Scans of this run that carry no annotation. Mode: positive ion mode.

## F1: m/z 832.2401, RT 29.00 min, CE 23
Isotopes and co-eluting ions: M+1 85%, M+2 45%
225.042  113
239.095  166
281.052  171
299.062  272
355.070  1000
415.035  127
429.089  210
468.553  116
487.673  107
585.669  112

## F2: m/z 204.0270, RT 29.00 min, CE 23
75.995  124
81.985  112
88.978  119
107.928  106
202.089  236
204.027  1000

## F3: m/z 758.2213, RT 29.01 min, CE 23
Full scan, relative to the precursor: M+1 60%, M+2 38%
221.085  219
239.096  211
281.051  294
299.062  1000
341.019  110
355.070  427
359.028  400
415.037  445
429.088  686
503.107  722

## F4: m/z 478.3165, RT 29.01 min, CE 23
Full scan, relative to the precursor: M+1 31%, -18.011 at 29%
106.135  447
178.892  496
202.090  1000
228.959  738
228.971  792
445.199  482

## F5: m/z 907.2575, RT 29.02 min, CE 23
105.383  568
111.385  580
112.237  563
113.190  619
164.630  654
202.089  1000
259.047  668

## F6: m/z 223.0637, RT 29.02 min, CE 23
54.084  140
102.049  143
202.078  1000
203.081  258
214.010  153
217.092  137
223.063  729

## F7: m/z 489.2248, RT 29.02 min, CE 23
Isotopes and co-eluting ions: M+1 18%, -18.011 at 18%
197.037  48
202.078  320
228.962  55
389.436  53
489.225  1000

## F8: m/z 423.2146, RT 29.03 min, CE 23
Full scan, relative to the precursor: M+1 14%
100.960  138
202.077  1000
209.186  162
228.957  224
228.969  624
376.849  161
413.330  148

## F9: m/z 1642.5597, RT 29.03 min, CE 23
202.078  1000
228.966  990
276.213  207
463.948  188
550.567  204
639.301  206
1407.363  246

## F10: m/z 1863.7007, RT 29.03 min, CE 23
172.617  172
176.539  159
188.824  216
200.708  232
202.078  1000
1703.318  180
1777.518  218
1824.870  209

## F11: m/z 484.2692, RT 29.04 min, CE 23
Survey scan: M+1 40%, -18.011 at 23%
106.141  166
120.162  190
202.077  1000
228.959  253
228.971  426
465.526  199
484.271  386

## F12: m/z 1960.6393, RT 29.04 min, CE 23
151.167  145
185.894  145
202.078  1000
221.274  165
241.901  141
405.904  138
561.648  175

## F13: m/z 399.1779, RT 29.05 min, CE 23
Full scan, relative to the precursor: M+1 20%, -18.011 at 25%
126.962  23
202.078  90
340.072  18
392.194  20
399.178  1000

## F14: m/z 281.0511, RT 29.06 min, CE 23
74.044  203
88.979  157
94.088  176
97.109  165
152.815  211
202.078  1000
207.839  184
236.037  184
260.774  188
281.051  583

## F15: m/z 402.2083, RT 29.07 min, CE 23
123.927  890
134.926  958
147.952  849
228.972  1000

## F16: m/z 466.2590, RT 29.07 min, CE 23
79.089  245
115.849  251
228.969  1000
315.680  245
316.891  234
412.166  244

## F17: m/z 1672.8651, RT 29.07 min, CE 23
202.496  932
216.611  876
332.662  864
379.808  883
435.444  881
546.841  881
566.216  995
953.102  961
1196.272  1000

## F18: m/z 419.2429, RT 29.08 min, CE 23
59.923  556
228.970  1000
235.132  611
247.258  646
259.979  670
277.968  619
310.215  832

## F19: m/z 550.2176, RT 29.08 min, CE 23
86.070  428
162.865  412
183.995  385
228.958  761
228.974  1000

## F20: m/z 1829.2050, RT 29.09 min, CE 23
157.531  902
169.463  769
228.188  812
355.787  967
1044.716  958
1285.406  1000
1303.490  867
1629.729  917

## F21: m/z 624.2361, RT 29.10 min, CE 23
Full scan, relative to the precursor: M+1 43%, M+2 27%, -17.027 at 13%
87.982  306
223.884  290
228.973  1000
239.020  264
507.404  296
564.604  317

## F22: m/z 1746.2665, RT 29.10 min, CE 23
153.288  980
280.284  902
755.649  965
934.697  957
982.932  864
1290.358  1000
1531.291  981

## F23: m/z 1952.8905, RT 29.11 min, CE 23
255.389  757
519.022  867
539.132  760
557.821  1000
1417.805  796
1869.242  891

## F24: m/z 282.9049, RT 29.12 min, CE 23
104.076  849
119.112  879
140.117  761
148.154  885
196.764  831
236.123  1000

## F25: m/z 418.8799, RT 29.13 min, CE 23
53.014  527
62.043  497
67.906  476
155.008  447
158.056  497
202.066  1000
202.089  987
205.988  502
399.878  531

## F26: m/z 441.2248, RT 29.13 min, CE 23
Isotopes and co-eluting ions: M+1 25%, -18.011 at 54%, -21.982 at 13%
71.689  31
87.285  36
89.857  41
110.267  30
162.786  34
176.565  32
179.638  41
196.614  33
202.090  59
441.224  1000

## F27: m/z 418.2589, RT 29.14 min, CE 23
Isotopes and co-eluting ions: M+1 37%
62.984  784
87.073  1000
94.939  969
128.863  787
130.004  822
324.759  756
365.302  910

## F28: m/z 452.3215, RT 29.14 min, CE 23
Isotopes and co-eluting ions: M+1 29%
88.978  377
197.133  236
199.950  245
202.089  445
228.970  1000
321.351  239
370.162  232

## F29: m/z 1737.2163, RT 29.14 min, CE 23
165.921  832
186.243  791
197.422  800
205.583  892
426.845  883
675.050  818
800.140  1000
1625.715  938

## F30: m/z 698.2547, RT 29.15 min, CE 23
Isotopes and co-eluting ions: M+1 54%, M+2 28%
75.995  678
77.024  620
113.033  705
114.014  666
132.133  804
172.884  672
202.089  1000
239.096  691
556.927  709
633.337  782

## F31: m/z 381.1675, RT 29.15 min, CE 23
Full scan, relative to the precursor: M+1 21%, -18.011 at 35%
74.004  55
124.976  59
131.141  55
214.166  55
381.167  1000

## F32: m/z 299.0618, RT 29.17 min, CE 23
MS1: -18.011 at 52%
64.892  404
128.102  530
163.898  476
225.127  1000
228.963  634

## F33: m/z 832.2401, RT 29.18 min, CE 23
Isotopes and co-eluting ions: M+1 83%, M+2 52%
202.089  157
228.959  261
228.974  203
239.094  123
281.051  150
299.063  341
355.070  1000
359.029  194
415.038  137
429.088  194

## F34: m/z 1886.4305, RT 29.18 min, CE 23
154.253  853
179.555  816
185.778  809
204.300  818
366.825  857
418.751  814
447.890  780
844.161  902
924.000  848
1760.298  1000

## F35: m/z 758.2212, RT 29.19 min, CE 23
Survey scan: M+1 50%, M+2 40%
149.045  125
221.085  225
225.043  128
281.051  297
299.061  1000
355.070  403
359.029  301
415.037  412
429.088  555
503.106  529

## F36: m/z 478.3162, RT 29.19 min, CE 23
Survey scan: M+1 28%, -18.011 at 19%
69.418  869
77.620  867
109.833  884
124.233  949
147.346  894
164.507  938
165.290  882
224.391  843
239.748  1000
298.515  836

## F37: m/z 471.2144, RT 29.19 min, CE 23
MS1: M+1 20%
72.892  318
92.049  302
169.962  333
228.959  712
228.973  425
400.816  284
471.215  1000

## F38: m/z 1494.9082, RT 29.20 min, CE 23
199.900  472
202.066  1000
202.089  909
252.722  567
267.035  463
327.846  468
362.818  488

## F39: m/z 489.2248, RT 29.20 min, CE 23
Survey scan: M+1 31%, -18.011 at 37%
71.903  48
132.112  43
202.090  85
228.966  51
245.993  55
262.889  48
418.995  56
489.225  1000

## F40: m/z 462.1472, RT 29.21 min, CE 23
50.006  987
53.150  928
58.849  922
59.599  931
62.310  1000
65.559  888
71.617  973
87.074  904
96.908  904
208.727  858

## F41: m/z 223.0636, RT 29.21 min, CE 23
52.999  177
105.912  183
223.063  1000

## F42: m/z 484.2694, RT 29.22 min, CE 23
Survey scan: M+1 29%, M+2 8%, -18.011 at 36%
75.889  1000
164.863  930
220.799  880
266.703  977
275.202  940
437.232  896

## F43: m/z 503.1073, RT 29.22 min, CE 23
170.112  222
228.967  1000
260.097  256
281.051  280
299.062  708
327.816  230
359.029  240
384.240  288
415.037  493

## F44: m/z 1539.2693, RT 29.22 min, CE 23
186.340  563
202.089  1000
223.931  591
236.953  578
330.846  575
344.831  553
418.698  557
455.154  594
797.074  631
1421.307  709

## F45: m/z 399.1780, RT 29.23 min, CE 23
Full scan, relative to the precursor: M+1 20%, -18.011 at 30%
97.008  21
165.058  20
245.905  27
340.956  22
350.707  21
369.874  25
390.273  22
399.178  1000

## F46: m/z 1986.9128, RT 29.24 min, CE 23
156.323  997
254.008  867
393.050  867
624.354  1000
725.153  878
931.702  985
999.018  947

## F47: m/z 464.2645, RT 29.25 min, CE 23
59.087  411
81.052  360
110.965  393
113.872  387
131.929  358
134.176  395
152.840  373
228.957  667
228.970  1000

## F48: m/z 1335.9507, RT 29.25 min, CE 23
202.066  1000
288.986  635
401.312  687
432.478  576

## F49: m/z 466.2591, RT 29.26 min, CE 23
61.085  841
71.968  981
222.746  949
228.972  926
302.269  1000

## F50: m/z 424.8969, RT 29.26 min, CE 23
54.016  960
255.874  1000

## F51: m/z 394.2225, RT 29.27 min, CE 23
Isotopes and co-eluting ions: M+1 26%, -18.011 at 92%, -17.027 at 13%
124.878  429
176.977  437
202.090  1000
205.176  435
213.204  500
228.972  696

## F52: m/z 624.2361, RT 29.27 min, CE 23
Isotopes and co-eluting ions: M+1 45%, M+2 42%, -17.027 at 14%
111.013  521
171.184  513
202.089  1000
228.973  759
297.163  601
316.756  525
556.543  749

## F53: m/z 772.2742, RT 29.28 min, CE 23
202.089  1000
228.959  960
323.300  473
369.121  611
441.802  499
504.492  471
639.049  495
736.531  551

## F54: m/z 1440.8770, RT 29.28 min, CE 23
202.078  1000
244.836  292
256.868  302
272.826  357
438.707  314
442.093  325
662.171  261
782.179  283
832.819  340
1058.167  355

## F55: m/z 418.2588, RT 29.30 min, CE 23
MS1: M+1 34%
58.053  167
70.400  158
90.482  163
96.870  165
98.688  166
143.312  155
163.436  155
184.731  183
202.078  1000

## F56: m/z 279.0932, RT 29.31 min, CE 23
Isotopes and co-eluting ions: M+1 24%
50.040  48
105.886  50
161.837  50
163.968  53
202.078  320
221.158  53
228.968  54
279.093  1000

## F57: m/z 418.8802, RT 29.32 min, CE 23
120.110  194
169.175  248
197.199  256
202.078  1000
307.691  200
308.934  260

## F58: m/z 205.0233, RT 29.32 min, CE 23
88.978  155
202.078  436
205.023  1000

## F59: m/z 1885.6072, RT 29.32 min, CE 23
151.424  146
202.077  1000
268.846  151
509.322  183
1425.631  191

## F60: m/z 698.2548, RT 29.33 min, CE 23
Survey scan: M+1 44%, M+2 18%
88.978  829
103.931  792
140.030  811
215.985  900
261.269  1000
299.062  862
595.340  861
660.628  794

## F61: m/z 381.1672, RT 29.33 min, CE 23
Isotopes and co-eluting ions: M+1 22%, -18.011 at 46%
70.918  45
71.013  48
88.978  63
117.946  53
228.961  144
302.990  51
381.167  1000

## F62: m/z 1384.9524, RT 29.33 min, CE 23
154.897  839
308.820  823
309.081  996
316.989  778
421.681  772
548.566  894
893.277  765
902.583  829
925.128  850
1261.367  1000

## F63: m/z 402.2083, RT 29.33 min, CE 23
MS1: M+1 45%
101.042  476
120.956  444
198.022  488
202.089  1000

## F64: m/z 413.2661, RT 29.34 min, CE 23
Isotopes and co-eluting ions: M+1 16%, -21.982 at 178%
75.906  113
116.036  140
142.049  107
202.089  247
212.225  121
260.103  105
413.266  1000

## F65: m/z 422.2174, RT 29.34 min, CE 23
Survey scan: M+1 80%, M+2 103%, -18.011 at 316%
97.194  1000

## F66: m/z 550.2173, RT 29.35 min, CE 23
68.907  895
78.057  916
101.058  892
132.906  889
161.987  1000
350.006  1000

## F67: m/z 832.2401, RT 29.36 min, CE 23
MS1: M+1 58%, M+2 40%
221.085  196
239.095  244
281.052  106
299.062  290
355.070  1000
368.016  92
415.037  148
429.090  170
618.191  96
640.936  93

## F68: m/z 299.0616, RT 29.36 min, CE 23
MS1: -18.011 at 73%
75.021  436
95.048  332
111.042  330
153.150  341
170.908  329
202.089  763
225.128  694
228.957  586
228.972  1000
290.087  336

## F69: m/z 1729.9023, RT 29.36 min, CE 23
154.471  802
160.443  792
163.327  815
223.542  753
304.453  862
333.791  860
495.689  784
639.979  880
1546.461  1000

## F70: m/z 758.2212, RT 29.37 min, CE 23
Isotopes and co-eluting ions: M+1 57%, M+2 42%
149.045  96
221.085  141
239.096  177
281.051  378
299.061  1000
355.070  300
359.028  301
415.036  352
429.089  565
503.108  510

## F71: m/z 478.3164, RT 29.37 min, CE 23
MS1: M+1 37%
51.336  905
52.176  932
58.772  823
59.184  803
62.983  889
65.307  838
107.557  793
140.040  803
327.543  1000
355.978  861

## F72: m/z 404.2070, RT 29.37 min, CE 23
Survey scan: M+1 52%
111.084  520
202.089  1000
317.955  512
389.112  540

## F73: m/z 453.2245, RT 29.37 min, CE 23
68.100  267
100.034  285
228.968  396
419.074  253
453.226  1000

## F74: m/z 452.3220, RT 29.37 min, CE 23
59.957  851
157.930  855
183.907  914
341.809  1000

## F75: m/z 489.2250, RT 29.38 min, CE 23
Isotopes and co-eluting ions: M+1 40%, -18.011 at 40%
87.952  59
94.932  48
177.938  48
208.943  53
228.970  55
246.976  51
339.733  50
375.380  51
443.177  47
489.225  1000

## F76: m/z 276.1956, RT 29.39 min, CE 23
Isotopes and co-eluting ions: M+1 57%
85.087  373
202.993  347
203.006  326
223.258  457
267.190  392
276.196  1000

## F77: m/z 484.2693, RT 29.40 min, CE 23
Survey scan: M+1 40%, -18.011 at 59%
60.231  730
65.811  755
67.182  1000
69.781  794
101.481  787
102.215  863
131.644  684
172.431  800
249.996  786
378.293  703

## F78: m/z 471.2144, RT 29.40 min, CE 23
101.970  191
124.961  172
215.086  182
228.960  390
228.975  330
360.441  235
471.213  1000

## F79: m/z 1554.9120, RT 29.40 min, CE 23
150.761  815
249.188  823
319.178  1000
376.242  995
434.774  900

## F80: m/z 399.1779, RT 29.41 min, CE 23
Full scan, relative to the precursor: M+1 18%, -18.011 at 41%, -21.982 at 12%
61.062  21
64.091  25
86.100  22
111.961  26
193.948  29
324.197  23
364.420  23
399.177  1000

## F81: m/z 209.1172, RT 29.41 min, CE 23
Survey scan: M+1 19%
135.080  719
209.117  1000

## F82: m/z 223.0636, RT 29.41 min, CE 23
164.037  158
223.064  1000

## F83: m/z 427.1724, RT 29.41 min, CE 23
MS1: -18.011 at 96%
69.043  209
228.968  260
397.469  219
427.173  1000

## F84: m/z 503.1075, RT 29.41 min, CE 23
78.053  303
203.071  242
281.050  568
299.062  913
340.763  292
359.027  303
410.809  260
415.038  1000
433.394  261

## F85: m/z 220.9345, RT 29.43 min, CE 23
90.977  1000
103.109  204
187.087  205

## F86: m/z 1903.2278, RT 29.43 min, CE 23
283.927  837
306.703  831
543.983  847
557.198  826
877.626  1000
1387.712  841

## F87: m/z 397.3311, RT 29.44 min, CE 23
112.102  962
139.179  890
176.215  924
228.966  1000

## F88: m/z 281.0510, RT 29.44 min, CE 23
71.062  480
86.886  480
88.043  499
89.973  524
101.849  509
151.008  489
191.803  549
281.050  1000

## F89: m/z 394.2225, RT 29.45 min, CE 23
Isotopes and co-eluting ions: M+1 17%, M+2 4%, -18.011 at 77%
78.908  949
88.978  954
139.821  943
228.968  1000

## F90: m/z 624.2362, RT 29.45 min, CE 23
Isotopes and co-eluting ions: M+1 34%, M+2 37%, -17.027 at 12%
119.140  883
129.847  678
143.981  787
154.970  747
228.965  1000
282.927  706
299.182  639
362.332  604

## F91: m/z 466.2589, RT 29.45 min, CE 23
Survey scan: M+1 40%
81.913  497
90.977  543
123.098  496
202.089  1000
205.775  455
249.279  544
300.887  540
464.706  509

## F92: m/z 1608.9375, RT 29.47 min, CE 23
157.044  463
199.259  462
202.089  1000
205.368  509
228.971  547
293.846  476
633.328  510
698.991  508
955.877  590
1583.691  552

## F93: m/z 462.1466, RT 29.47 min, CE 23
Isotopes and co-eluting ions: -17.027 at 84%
118.992  1000
127.963  920
136.872  832
170.944  946
342.362  925
358.374  913

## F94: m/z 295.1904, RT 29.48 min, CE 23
50.409  284
51.140  292
56.315  301
86.659  296
102.344  312
140.656  345
164.921  350
166.563  281
176.425  281
228.972  1000

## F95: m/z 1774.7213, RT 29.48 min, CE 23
165.311  576
202.089  1000
212.364  508
215.868  568
589.738  604
610.495  565
645.156  538
665.694  533
1166.250  548
1413.928  629

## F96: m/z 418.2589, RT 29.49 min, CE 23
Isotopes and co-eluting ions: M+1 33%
263.707  782
350.176  979
356.888  1000
357.402  991
405.862  963

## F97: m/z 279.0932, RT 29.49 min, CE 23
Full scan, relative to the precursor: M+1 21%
118.158  49
138.051  51
155.141  59
202.089  120
279.093  1000

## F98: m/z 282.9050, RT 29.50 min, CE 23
56.531  829
96.577  831
103.363  1000
164.312  811
168.365  887
175.919  840
206.306  867
251.650  864

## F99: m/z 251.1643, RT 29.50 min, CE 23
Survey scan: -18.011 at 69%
75.044  196
75.880  182
117.091  192
135.081  605
251.164  1000

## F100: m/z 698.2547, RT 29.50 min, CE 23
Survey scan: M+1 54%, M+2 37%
80.005  553
91.350  413
91.355  390
108.271  456
111.344  411
156.741  418
202.066  1000
232.232  501
336.527  458

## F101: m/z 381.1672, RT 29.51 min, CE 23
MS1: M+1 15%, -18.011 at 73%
96.979  54
253.801  59
274.319  60
297.080  54
298.109  60
381.167  1000

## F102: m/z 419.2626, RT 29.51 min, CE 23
121.901  536
202.089  1000
228.965  700
291.727  552

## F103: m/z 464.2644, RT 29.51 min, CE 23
70.954  987
156.013  843
185.785  852
236.128  827
240.737  1000
307.797  1000
315.235  836

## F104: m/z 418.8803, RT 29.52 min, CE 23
54.892  943
57.892  957
110.113  1000
145.903  866
171.058  945
171.141  956

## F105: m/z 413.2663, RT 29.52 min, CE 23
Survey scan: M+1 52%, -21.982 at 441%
52.007  111
58.021  102
141.983  115
202.066  231
255.147  107
413.266  1000

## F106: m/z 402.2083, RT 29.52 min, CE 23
69.059  811
71.094  1000
161.116  789
261.940  843
375.924  877

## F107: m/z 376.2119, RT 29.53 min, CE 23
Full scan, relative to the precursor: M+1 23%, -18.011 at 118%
59.018  444
66.975  446
71.049  396
189.048  511
214.150  446
228.969  1000
256.244  471
295.822  484
310.104  511

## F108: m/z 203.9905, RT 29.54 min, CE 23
88.978  188
100.908  124
203.990  1000

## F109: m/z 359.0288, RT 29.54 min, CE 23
63.042  178
68.074  218
96.918  157
127.113  178
156.032  192
174.093  162
202.078  1000

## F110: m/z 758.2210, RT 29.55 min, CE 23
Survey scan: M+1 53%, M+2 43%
202.077  284
221.085  141
239.095  204
281.050  366
299.062  1000
355.070  512
359.029  372
415.036  263
429.088  595
503.107  490

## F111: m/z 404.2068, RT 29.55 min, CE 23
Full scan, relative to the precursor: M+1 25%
62.061  234
128.012  180
202.078  1000
203.082  365
228.966  344
249.895  271
277.704  267
295.143  248
335.936  220

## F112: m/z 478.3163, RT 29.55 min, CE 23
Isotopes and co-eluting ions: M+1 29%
63.991  163
113.085  166
166.853  171
202.078  1000
203.761  155
332.805  204
354.074  162
367.097  169

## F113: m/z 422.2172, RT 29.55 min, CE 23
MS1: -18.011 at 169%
57.966  174
90.952  185
91.071  154
95.906  160
105.984  146
131.100  162
202.078  1000
228.960  363
228.973  319

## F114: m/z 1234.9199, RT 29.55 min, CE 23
161.063  171
202.078  1000
240.971  208
434.310  208
529.634  219
620.651  188
708.042  192
850.688  184
884.767  202

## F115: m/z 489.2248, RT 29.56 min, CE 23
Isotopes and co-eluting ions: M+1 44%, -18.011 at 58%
192.050  60
202.078  279
301.201  61
309.123  54
462.224  54
489.225  1000

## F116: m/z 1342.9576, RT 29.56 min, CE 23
202.078  1000
203.081  269
228.964  297
279.935  215
292.886  204
500.023  197
832.200  249
1222.720  241

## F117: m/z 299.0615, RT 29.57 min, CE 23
70.968  174
76.923  207
159.948  168
161.924  165
170.181  197
202.078  1000
210.769  153
225.128  364
226.941  166

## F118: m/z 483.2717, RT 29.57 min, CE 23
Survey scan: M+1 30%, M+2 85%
62.079  163
104.081  138
157.950  159
170.184  163
202.078  1000
404.865  166
405.962  155

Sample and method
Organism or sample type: Homo sapiens
MS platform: Thermo Orbitrap Exploris 240
Material: cultured fibroblast cells
Time: 48 hours post infection
Treatment: mock infection
Strain: HFF-hTERT fibroblasts
This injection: infection status: Uninfected; chromatography: Reversed phase; Phenomenex Kinetex C18 (100 x 2.1mm,2.6um)
Data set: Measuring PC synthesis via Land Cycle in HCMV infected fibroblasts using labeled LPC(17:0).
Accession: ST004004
